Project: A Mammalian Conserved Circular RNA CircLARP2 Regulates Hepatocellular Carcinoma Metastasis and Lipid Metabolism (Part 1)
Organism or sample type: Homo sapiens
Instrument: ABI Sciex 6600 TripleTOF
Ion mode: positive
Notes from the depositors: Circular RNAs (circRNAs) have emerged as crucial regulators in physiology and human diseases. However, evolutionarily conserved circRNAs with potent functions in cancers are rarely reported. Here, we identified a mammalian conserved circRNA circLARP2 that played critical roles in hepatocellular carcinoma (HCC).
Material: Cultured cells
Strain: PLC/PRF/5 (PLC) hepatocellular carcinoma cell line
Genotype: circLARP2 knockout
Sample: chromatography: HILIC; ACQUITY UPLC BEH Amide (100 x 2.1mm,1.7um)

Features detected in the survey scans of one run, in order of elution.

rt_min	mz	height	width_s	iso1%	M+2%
1.56	316.3202	2.7e7	12	22	2
1.56	298.2732	5.1e6	15	20	-
1.56	398.3617	2.7e6	9	25	-
1.56	634.4507	2.2e6	9	39	-
1.56	425.2133	2.1e6	8	27	-
1.58	520.3386	1.5e7	10	30	6
1.58	570.3540	1.0e7	9	37	8
1.58	502.2916	8.1e6	9	30	-
1.58	532.3542	6.4e6	9	36	8
1.58	386.3254	3.5e6	9	23	-
1.58	542.3205	1.9e6	10	21	-
1.58	524.2734	1.7e6	9	32	-
1.59	284.2940	3.4e6	7	18	-
1.59	339.2887	1.8e6	19	-	-
1.59	530.2867	1.7e6	9	26	-
1.61	482.3233	3.6e6	10	25	-
1.61	590.4247	2.4e6	8	42	-
1.63	354.3357	9.2e6	9	21	-
1.63	280.2628	5.4e6	9	18	-
1.63	343.3311	4.8e6	9	25	-
1.64	546.3984	2.3e6	8	36	-
1.64	528.3077	2.1e6	9	27	-
1.69	508.3387	8.4e6	9	26	5
1.69	357.2603	2.3e6	7	22	-
1.69	412.3408	2.0e6	8	31	-
1.69	668.4120	1.9e6	10	28	36
1.69	502.3726	1.8e6	8	29	-
1.71	466.3284	6.7e6	10	29	-
1.71	462.4142	3.3e6	8	29	-
1.71	252.2678	2.5e6	8	-	-
1.71	624.3859	1.7e6	11	45	32
1.72	418.3877	2.8e7	8	26	5
1.74	300.2889	1.5e7	9	20	-
1.74	281.2943	9.7e6	8	-	-
1.74	440.3698	2.8e6	8	31	-
1.74	264.2678	2.1e6	7	-	-
1.76	546.3544	7.5e6	14	32	-
1.76	396.3438	6.5e6	9	32	-
1.76	688.5188	1.9e6	12	-	-
1.76	644.4923	1.9e6	13	42	-
1.77	312.3250	5.7e6	9	21	-
1.77	288.9211	2.4e6	39	-	-
1.79	427.2442	6.2e6	8	34	-
1.79	810.4676	2.1e6	12	-	-
1.80	424.3041	4.7e6	9	-	-
1.80	495.2565	3.3e6	9	-	-
1.82	835.5309	3.4e6	7	50	-
1.82	600.4666	2.6e6	11	-	-
1.82	508.3982	2.2e6	13	-	-
1.83	445.2339	2.2e7	10	30	7
1.83	407.2779	2.2e7	8	29	5
1.83	450.3201	1.9e7	8	30	-
1.83	444.4036	7.4e6	10	27	-
1.83	398.2611	6.4e6	8	30	-
1.83	558.3774	5.4e6	9	38	-
1.83	480.3672	3.7e6	7	32	-
1.83	342.3723	3.4e6	9	-	-
1.83	556.4404	3.1e6	9	32	-
1.83	913.5410	2.9e6	14	67	-
1.83	405.2622	1.8e6	8	-	-
1.86	580.2903	2.4e6	9	-	-
1.86	478.3282	2.2e6	8	-	-
1.88	529.3258	6.0e6	9	-	-
1.88	337.1999	5.3e6	10	20	-
1.88	524.3340	4.8e6	9	28	-
1.88	572.3689	1.9e6	9	-	-
1.88	343.3309	1.8e6	8	-	-
1.88	468.3884	1.8e6	13	-	-
1.89	518.3203	2.2e7	9	29	-
1.89	358.3576	3.6e6	9	-	-
1.89	512.4145	2.3e6	12	-	-
1.89	602.2723	1.7e6	11	-	-
1.90	459.2470	2.4e6	9	-	-
1.92	284.2939	2.9e6	10	-	-
1.92	422.3590	2.5e6	9	-	-
1.92	372.2885	2.0e6	7	-	-
1.92	746.5603	2.0e6	8	52	-
1.94	286.3096	9.8e6	8	20	-
1.94	408.3226	4.1e6	8	23	-
1.94	534.2941	2.6e6	9	-	-
1.95	550.3489	1.3e7	7	27	-
1.95	279.1583	5.7e6	7	-	-
1.95	339.2885	3.3e6	14	21	-
1.95	270.3148	2.9e6	8	-	-
1.95	209.0803	2.7e6	9	-	-
1.95	612.3236	2.4e6	9	-	-
1.95	338.3408	2.0e6	13	-	-
1.97	560.3100	6.0e6	7	32	-
1.97	485.2633	3.3e6	7	32	-
1.97	702.5339	2.6e6	10	43	-
1.97	313.2727	2.2e6	10	-	-
1.97	529.5289	1.9e6	7	-	-
1.98	454.2918	6.0e6	8	27	-
1.98	606.3062	3.4e6	9	40	-
1.98	346.3307	3.3e6	10	28	-
1.98	628.2880	2.3e6	8	29	-
1.98	550.4454	1.7e6	8	-	-
1.98	1043.7014	1.7e6	5	53	-
2.00	427.2443	6.6e6	9	-	-
2.00	658.5081	3.3e6	11	45	-
2.00	504.3433	3.3e6	9	29	-
2.01	450.3203	1.9e7	9	25	-
2.01	422.2888	2.4e6	9	29	-
2.01	256.2991	2.0e6	7	-	-
2.02	434.3383	9.2e6	12	25	5
2.02	354.1990	3.4e6	8	-	-
2.02	411.3571	2.9e6	8	27	-
2.02	341.3043	2.4e6	11	34	-
2.04	336.3252	5.3e6	12	25	-
2.04	376.3176	4.6e6	10	23	-
2.04	614.4822	3.3e6	11	35	-
2.04	312.3252	2.6e6	17	21	-
2.05	503.3408	2.3e6	9	-	-
2.05	583.3224	2.2e6	8	29	-
2.05	363.0974	1.9e6	7	35	-
2.05	508.3019	1.8e6	9	30	-
2.05	399.3934	1.7e6	9	-	-
2.07	352.3201	3.8e6	10	23	-
2.07	502.2899	3.3e6	8	23	-
2.07	414.3566	3.0e6	11	24	-
2.08	480.3079	1.7e7	8	26	4
2.08	360.3616	1.6e7	9	28	4
2.08	510.3545	4.8e6	16	29	-
2.08	570.4563	3.8e6	10	33	10
2.08	374.3020	2.3e6	9	26	-
2.08	524.2712	2.3e6	9	26	-
2.10	408.2926	3.6e6	10	-	-
2.12	502.3262	3.1e6	9	19	-
2.12	666.4323	2.5e6	9	42	-
2.12	498.2017	1.7e6	8	27	-
2.13	529.3560	2.1e7	9	27	-
2.15	526.4302	3.7e6	10	34	-
2.15	548.3700	3.1e6	14	29	-
2.17	328.3203	2.8e6	8	19	-
2.22	389.2677	6.9e6	15	26	-
2.22	398.2616	3.0e6	9	29	-
2.23	482.3598	2.1e7	9	27	5
2.23	506.3596	1.2e7	9	29	-
2.23	263.2364	1.0e7	7	18	3
2.23	245.2259	3.6e6	7	18	-
2.23	559.5186	3.5e6	6	36	-
2.23	482.4031	2.9e6	10	29	7
2.23	303.2481	2.1e6	8	-	-
2.24	364.2150	7.0e6	9	21	-
2.26	482.2610	3.4e6	9	24	-
2.28	302.2447	1.2e7	8	-	-
2.28	460.2790	4.5e6	9	28	4
2.29	508.3755	1.4e7	10	29	5
2.31	536.3702	2.2e6	11	35	8
2.36	464.3129	7.0e6	9	26	4
2.43	430.2337	4.4e6	8	28	9
2.43	226.1460	4.1e6	10	17	-
2.43	428.2181	3.5e6	10	-	-
2.43	429.2256	3.0e6	10	-	-
2.43	650.4379	3.0e6	13	39	9
2.43	534.4509	2.5e6	10	36	8
2.43	446.4197	2.2e6	10	31	-
2.43	211.1226	2.0e6	10	18	-
2.43	355.2813	1.9e6	8	22	-
2.45	309.3257	5.3e6	10	20	2
2.50	402.3933	1.3e7	9	26	4
2.50	354.3359	3.3e6	10	27	-
2.52	676.4534	1.9e6	11	39	-
2.52	494.3597	1.8e6	17	33	-
2.57	435.3936	1.9e6	9	31	-
2.61	387.2666	1.2e7	10	23	2
2.61	415.0415	7.9e6	10	16	61
2.61	737.4541	2.7e6	12	50	17
2.64	428.3724	7.5e6	10	27	5
2.66	330.2454	3.7e6	12	22	5
2.68	427.3021	3.4e6	6	27	-
2.70	546.3520	4.2e6	10	30	6
2.71	326.3047	2.0e6	10	24	-
2.73	454.3881	2.2e6	11	28	6
2.75	376.3178	9.7e6	7	24	3
2.75	354.3358	2.4e6	12	27	-
2.77	413.2822	4.2e6	9	25	-
2.77	381.2416	3.0e6	8	22	-
2.77	489.2602	3.0e6	7	29	7
2.77	314.3410	2.4e6	9	19	-
2.77	336.3254	1.8e6	12	25	-
2.79	550.3857	1.0e7	10	32	7
2.79	297.2894	4.6e6	7	19	-
2.79	436.3541	3.3e6	17	28	4
2.79	511.5189	2.1e6	5	33	-
2.84	298.3462	2.2e6	11	22	-
2.84	504.3049	2.1e6	10	27	-
2.91	482.3232	1.1e7	10	28	4
2.91	341.3043	2.0e6	10	20	-
2.92	304.2602	2.8e7	6	19	3
2.92	928.7726	3.0e6	8	-	-
2.92	585.5317	2.6e6	6	32	-
2.92	212.2003	2.2e6	8	-	-
2.92	284.3305	2.1e6	8	27	-
2.92	392.3123	1.7e6	7	30	-
2.92	356.2608	1.7e6	8	24	-
2.92	299.1383	1.7e6	6	-	-
2.94	265.2519	1.7e7	8	20	-
2.94	270.3147	4.5e6	7	19	-
2.94	508.3396	2.7e6	7	28	-
